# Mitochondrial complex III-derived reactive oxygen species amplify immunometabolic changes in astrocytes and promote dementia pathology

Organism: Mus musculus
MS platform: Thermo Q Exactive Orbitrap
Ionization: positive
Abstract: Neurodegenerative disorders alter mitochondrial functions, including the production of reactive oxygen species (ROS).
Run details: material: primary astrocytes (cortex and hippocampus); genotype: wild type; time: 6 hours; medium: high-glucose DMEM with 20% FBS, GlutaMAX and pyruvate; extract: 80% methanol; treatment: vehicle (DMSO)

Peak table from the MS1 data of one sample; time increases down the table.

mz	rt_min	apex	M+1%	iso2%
763.532	1.87	7.5e4	-	-
512.415	1.87	6.7e4	-	-
664.527	1.87	5.7e4	-	-
813.681	1.89	3.4e5	41	-
840.572	1.89	2.7e5	56	-
689.558	1.89	2.6e5	30	-
267.122	1.89	2.3e5	-	-
387.192	1.89	2.3e5	-	-
356.261	1.89	2.3e5	33	-
115.123	1.89	1.6e5	-	-
78.174	1.89	1.2e5	-	-
840.621	1.89	1.1e5	-	-
785.649	1.89	1.0e5	-	-
717.590	1.89	9.9e4	-	-
442.337	1.89	9.4e4	-	-
358.222	1.89	9.1e4	-	-
762.528	1.89	9.1e4	-	-
815.631	1.89	9.0e4	-	-
329.153	1.89	8.0e4	-	-
650.438	1.89	6.8e4	-	-
885.546	1.89	6.5e4	-	-
486.306	1.89	5.6e4	-	-
802.534	1.89	5.4e4	-	-
78.172	1.89	4.2e4	-	-
341.195	1.91	4.3e5	21	-
473.264	1.91	4.2e5	32	-
397.258	1.91	3.5e5	-	-
675.543	1.91	3.1e5	38	-
285.133	1.91	2.1e5	-	-
445.246	1.91	1.4e5	-	-
243.183	1.91	9.9e4	-	-
404.219	1.91	9.5e4	-	-
331.249	1.91	8.0e4	-	-
788.545	1.91	6.7e4	-	-
138.055	1.91	6.2e4	-	-
764.594	1.91	5.8e4	-	-
78.285	1.91	4.8e4	-	-
416.214	1.93	1.1e5	-	-
358.277	1.93	9.2e4	-	-
231.124	1.93	8.3e4	-	-
258.242	1.93	7.7e4	-	-
367.269	1.93	6.3e4	-	-
819.640	1.93	6.2e4	-	-
666.506	1.93	4.1e4	-	-
725.557	1.95	1.0e5	-	-
122.071	1.95	6.4e4	-	-
244.190	1.95	5.6e4	-	-
867.639	1.95	5.4e4	-	-
241.180	1.95	5.3e4	-	-
550.350	1.95	4.6e4	-	-
330.246	1.97	4.0e5	-	-
384.295	1.97	2.0e5	-	-
230.175	1.97	1.3e5	-	-
199.180	1.97	1.2e5	-	-
572.335	1.97	1.2e5	-	-
213.148	1.97	1.1e5	-	-
485.358	1.97	9.9e4	-	-
558.319	1.97	9.9e4	-	-
759.635	1.97	8.5e4	-	-
343.188	1.97	6.7e4	-	-
195.138	1.97	6.3e4	-	-
388.196	1.97	5.9e4	-	-
125.107	1.97	5.8e4	-	-
309.159	1.99	2.8e5	27	-
344.261	1.99	5.9e4	-	-
272.222	1.99	5.0e4	-	-
255.195	1.99	4.0e4	-	-
288.253	2.01	2.5e5	21	-
172.169	2.01	1.1e5	-	-
419.240	2.01	6.7e4	-	-
297.084	2.01	6.3e4	-	-
244.227	2.01	5.6e4	-	-
181.122	2.01	5.1e4	-	-
316.230	2.01	4.9e4	-	-
197.153	2.01	4.5e4	-	-
272.150	2.01	4.1e4	-	-
309.227	2.03	3.7e5	17	-
428.374	2.03	2.8e5	33	-
326.253	2.03	2.1e5	-	-
228.196	2.03	1.9e5	-	-
288.289	2.03	1.5e5	-	-
554.287	2.03	1.3e5	38	-
556.303	2.03	1.1e5	-	-
466.175	2.03	9.7e4	-	-
123.080	2.03	8.1e4	-	-
295.226	2.03	7.8e4	-	-
536.407	2.03	6.6e4	-	-
454.388	2.03	6.5e4	-	-
143.118	2.03	6.2e4	-	-
430.280	2.03	3.9e4	-	-
530.287	2.05	3.5e5	29	-
572.370	2.05	2.4e5	31	-
207.159	2.05	1.0e5	-	-
609.388	2.05	9.9e4	-	-
357.235	2.05	7.9e4	-	-
178.122	2.05	6.1e4	-	-
548.372	2.05	6.0e4	-	-
291.180	2.05	5.7e4	-	-
127.112	2.05	5.6e4	-	-
452.373	2.05	4.1e4	-	-
508.376	2.07	3.7e5	26	-
570.355	2.07	3.4e5	32	-
568.339	2.07	2.8e5	31	-
506.360	2.07	2.2e5	30	-
550.386	2.07	1.4e5	-	-
508.303	2.07	1.2e5	-	-
330.263	2.07	1.1e5	-	-
285.094	2.07	1.1e5	-	-
218.154	2.07	8.9e4	-	-
269.099	2.07	8.8e4	-	-
379.248	2.07	8.6e4	-	-
474.357	2.07	4.9e4	-	-
211.133	2.07	4.8e4	-	-
180.102	2.07	4.5e4	-	-
251.185	2.09	4.9e5	13	-
696.437	2.09	9.9e4	-	-
450.358	2.09	9.3e4	-	-
446.326	2.09	9.3e4	-	-
313.237	2.09	7.0e4	-	-
401.262	2.09	6.2e4	-	-
363.220	2.09	6.0e4	-	-
115.075	2.09	4.7e4	-	-
332.069	2.09	4.7e4	-	-
273.167	2.09	4.3e4	-	-
448.341	2.11	3.8e5	28	-
230.211	2.11	1.2e5	-	-
170.129	2.11	1.0e5	-	-
414.357	2.11	8.1e4	-	-
148.097	2.11	6.4e4	-	-
538.386	2.11	5.9e4	-	-
371.290	2.11	5.2e4	-	-
185.114	2.11	4.8e4	-	-
608.384	2.13	3.1e5	-	-
652.411	2.13	2.0e5	34	-
552.402	2.13	5.7e4	-	-
359.164	2.13	5.5e4	-	-
562.326	2.13	4.4e4	-	-
494.360	2.15	2.1e5	26	-
424.341	2.15	2.0e5	34	-
297.242	2.15	6.8e4	-	-
536.371	2.15	5.9e4	-	-
267.195	2.15	5.5e4	-	-
435.342	2.15	5.2e4	-	-
207.017	2.15	4.7e4	-	-
564.358	2.17	4.2e5	31	-
528.309	2.17	1.2e5	-	-
302.232	2.17	6.7e4	-	-
147.076	2.17	6.6e4	-	-
285.205	2.17	5.9e4	-	-
560.311	2.17	4.0e4	-	-
476.306	2.19	5.4e5	25	-
480.344	2.19	5.2e5	26	-
216.196	2.19	1.3e5	-	-
566.321	2.19	8.6e4	-	-
436.355	2.19	8.5e4	-	-
318.300	2.19	6.1e4	-	-
204.138	2.19	5.4e4	-	-
342.227	2.19	4.2e4	-	-
257.222	2.19	4.2e4	-	-
518.321	2.21	5.4e5	30	-
510.355	2.21	3.7e5	30	-
508.339	2.21	2.2e5	25	-
434.339	2.21	1.8e5	-	-
464.313	2.21	1.7e5	31	-
496.301	2.21	5.6e4	-	-
464.336	2.21	5.6e4	-	-
234.148	2.21	5.2e4	-	-
532.338	2.21	4.3e4	-	-
397.314	2.21	4.2e4	-	-
432.280	2.23	5.3e5	22	-
332.331	2.23	4.5e5	26	-
274.274	2.23	3.0e5	-	-
530.322	2.23	1.1e5	34	-
290.268	2.23	8.2e4	-	-
496.377	2.23	5.0e4	-	-
127.086	2.23	4.7e4	-	-
96.064	2.23	4.3e4	-	-
315.252	2.23	4.2e4	-	-
179.064	2.23	4.2e4	-	-
193.143	2.25	3.3e5	9	-
466.329	2.25	3.2e5	27	-
526.292	2.25	2.1e5	35	-
246.152	2.25	1.1e5	-	-
412.341	2.25	1.1e5	-	-
516.305	2.25	7.0e4	-	-
542.322	2.25	6.8e4	-	-
422.326	2.25	6.4e4	-	-
172.133	2.25	6.0e4	-	-
501.335	2.25	6.0e4	-	-
342.336	2.25	5.3e4	-	-
384.310	2.25	5.0e4	-	-
478.329	2.25	5.0e4	-	-
466.298	2.25	4.1e4	-	-
527.379	2.25	4.0e4	-	-
483.364	2.25	4.0e4	-	-
215.125	2.25	4.0e4	-	-
388.253	2.27	5.0e5	18	-
394.295	2.27	2.2e5	28	-
369.079	2.27	1.9e5	24	-
386.326	2.27	1.2e5	-	-
218.129	2.27	1.1e5	-	-
534.295	2.27	8.7e4	-	-
452.313	2.27	7.2e4	-	-
462.304	2.27	6.7e4	-	-
368.352	2.27	5.5e4	-	-
135.101	2.27	4.2e4	-	-
502.292	2.29	4.6e5	29	-
300.289	2.29	4.4e5	21	-
482.324	2.29	3.9e5	25	-
442.352	2.29	1.6e5	28	-
230.248	2.29	1.5e5	-	-
396.310	2.29	1.4e5	-	-
203.139	2.29	8.9e4	-	-
210.170	2.29	8.7e4	-	-
439.301	2.29	6.0e4	-	-
340.321	2.29	4.7e4	-	-
444.368	2.29	4.2e4	-	-
480.308	2.32	2.3e5	33	-
371.299	2.32	8.8e4	-	-
169.133	2.32	6.2e4	-	-
156.077	2.32	5.7e4	-	-
162.091	2.32	4.4e4	-	-
344.227	2.34	4.4e5	14	-
304.299	2.34	2.0e5	25	-
482.360	2.34	1.2e5	-	-
282.279	2.34	1.2e5	-	-
327.201	2.34	5.7e4	-	-
275.277	2.34	5.7e4	-	-
90.091	2.34	5.2e4	-	-
440.337	2.36	3.8e4	-	-
370.295	2.38	4.1e5	-	-
438.297	2.38	2.4e5	-	-
298.274	2.38	8.7e4	-	-
205.097	2.38	7.7e4	-	-
438.320	2.38	7.5e4	-	-
753.447	2.38	4.9e4	-	-
358.295	2.38	4.4e4	-	-
491.360	2.38	4.1e4	-	-
300.201	2.40	4.1e5	15	-
468.308	2.40	3.9e5	24	-
283.175	2.40	1.4e5	-	-
368.279	2.40	7.8e4	-	-
328.175	2.40	6.2e4	-	-
269.211	2.40	4.9e4	-	-
262.237	2.40	4.8e4	-	-
454.292	2.42	1.3e5	33	-
246.242	2.42	1.2e5	-	-
344.279	2.44	1.4e5	26	-
414.321	2.44	1.2e5	-	-
416.337	2.44	9.4e4	-	-
279.091	2.44	8.1e4	-	-
209.138	2.44	5.1e4	-	-
204.113	2.44	4.2e4	-	-
166.086	2.46	4.0e4	-	-
179.128	2.48	6.0e4	-	-
284.206	2.48	4.2e4	-	-
272.131	2.50	1.9e5	22	-
342.263	2.50	6.5e4	-	-
272.258	2.50	5.8e4	-	-
261.130	2.50	5.8e4	-	-
318.279	2.50	5.3e4	-	-
88.076	2.53	9.1e4	-	-
100.112	2.53	8.8e4	-	-
348.326	2.53	6.3e4	-	-
100.076	2.55	3.9e5	-	-
192.159	2.57	6.8e4	-	-
331.204	2.59	2.3e5	19	-
144.048	2.59	4.1e4	-	-
174.149	2.63	5.9e4	-	-
302.305	2.63	5.5e4	-	-
212.149	2.66	1.8e5	-	-
217.104	2.66	1.3e5	-	-
240.180	2.66	8.4e4	-	-
207.081	2.66	7.3e4	-	-
517.330	2.68	3.6e5	27	-
464.282	2.68	1.4e5	31	-
500.303	2.68	1.2e5	38	-
522.287	2.68	8.1e4	32	-
482.293	2.68	7.7e4	31	-
388.305	2.68	7.4e4	-	-
524.298	2.68	7.0e4	-	-
204.105	2.68	5.2e4	-	-
133.086	2.68	4.0e4	-	-
316.248	2.70	6.2e4	-	-
544.268	2.70	3.9e4	-	-
386.289	2.72	1.4e5	30	-
281.295	2.72	4.1e4	-	-
152.082	2.72	3.9e4	-	-
172.097	2.74	8.2e4	-	-
198.052	2.74	6.6e4	-	-
138.091	2.74	6.0e4	-	-
526.313	2.74	4.7e4	-	-
222.052	2.74	4.3e4	-	-
104.107	2.76	1.0e5	-	-
239.079	2.76	7.2e4	-	-
384.274	2.76	5.3e4	-	-
314.232	2.76	4.6e4	-	-
190.144	2.81	1.2e5	-	-
353.047	2.83	1.3e5	23	-
320.294	2.85	2.3e5	-	-
199.119	2.87	1.2e5	-	-
134.081	2.87	5.7e4	-	-
267.145	2.90	6.9e4	-	-
245.186	2.90	4.7e4	-	-
168.123	2.92	2.8e5	-	-
288.216	2.92	2.3e5	18	-
266.172	2.92	2.3e5	-	-
173.078	2.92	2.1e5	-	-
302.243	2.92	1.7e5	-	-
360.274	2.92	1.4e5	23	-
358.258	2.92	1.1e5	-	-
321.298	2.92	5.5e4	-	-
300.216	2.92	4.4e4	-	-
450.321	2.94	2.5e5	27	-
432.310	2.94	1.7e5	32	-
467.347	2.94	1.1e5	27	-
286.201	2.94	1.0e5	-	-
414.299	2.94	9.1e4	27	-
472.303	2.94	7.5e4	35	-
176.128	2.94	4.9e4	-	-
112.087	2.96	1.0e5	-	-
197.077	2.96	5.0e4	-	-
74.060	2.99	2.4e5	-	-
332.242	2.99	1.5e5	25	-
129.102	2.99	1.4e5	-	-
274.201	2.99	1.1e5	-	-
137.082	2.99	8.4e4	-	-
97.076	2.99	7.2e4	-	-
117.066	2.99	6.3e4	-	-
330.227	2.99	5.0e4	-	-
230.175	2.99	4.5e4	-	-
206.139	2.99	4.3e4	-	-
163.098	2.99	4.3e4	-	-
185.059	2.99	4.0e4	-	-
154.097	2.99	3.8e4	-	-
140.082	3.01	1.0e5	-	-
193.002	3.01	7.7e4	-	-
178.108	3.01	3.9e4	-	-
533.325	3.11	5.6e4	-	-
141.066	3.11	4.3e4	-	-
245.971	3.16	7.9e4	-	-
172.152	3.18	4.9e4	-	-
161.011	3.18	3.9e4	-	-
243.064	3.20	2.0e5	17	14
185.023	3.20	1.5e5	-	-
113.071	3.20	6.3e4	-	-
82.945	3.20	3.9e4	-	-
239.025	3.22	1.5e5	-	-
306.920	3.22	5.3e4	-	-
124.964	3.22	4.3e4	-	-
226.939	3.24	7.9e4	-	-
186.185	3.24	6.0e4	-	-
226.049	3.24	5.0e4	-	-
101.003	3.24	4.6e4	-	-
208.154	3.24	4.2e4	-	-
533.414	3.24	4.0e4	-	-
204.035	3.26	1.4e5	-	-
393.297	3.26	5.1e4	-	-
112.539	3.26	4.8e4	-	-
96.048	3.28	2.1e5	-	-
184.060	3.28	1.0e5	-	-
123.050	3.28	7.7e4	-	-
225.999	3.28	5.5e4	-	-
121.047	3.28	4.7e4	-	-
222.010	3.28	4.1e4	-	-
220.049	3.28	4.0e4	-	-
203.038	3.30	9.1e4	-	-
266.976	3.30	5.7e4	-	-
107.967	3.30	5.1e4	-	-
286.948	3.30	3.9e4	-	-
94.032	3.32	1.9e5	-	-
143.081	3.35	5.1e4	-	-
125.059	3.35	4.7e4	-	-
185.092	3.35	4.5e4	-	-
554.392	3.35	3.9e4	-	-
123.050	3.37	1.1e5	-	-
123.060	3.37	1.1e5	-	-
230.247	3.37	7.6e4	-	-
158.096	3.37	4.9e4	-	-
203.183	3.37	4.6e4	-	-
79.003	3.39	7.2e4	-	-
79.040	3.39	7.0e4	-	-
119.060	3.39	5.6e4	-	-
124.063	3.39	4.7e4	-	-
79.025	3.41	2.6e5	-	-
164.082	3.41	1.0e5	-	-
97.040	3.41	9.0e4	-	-
204.123	3.41	4.3e4	-	-
124.052	3.45	1.5e5	-	-
158.092	3.54	4.3e4	-	-
79.029	3.61	2.0e5	-	-
336.289	3.65	6.4e4	-	-
150.058	3.65	5.7e4	-	-
79.029	3.69	1.9e5	-	-
167.092	3.72	2.8e5	-	-
204.993	3.74	6.5e4	-	-
260.185	3.76	3.6e5	16	-
144.927	3.76	4.9e4	-	-
240.144	3.76	4.1e4	-	-
197.103	3.80	6.1e4	-	-
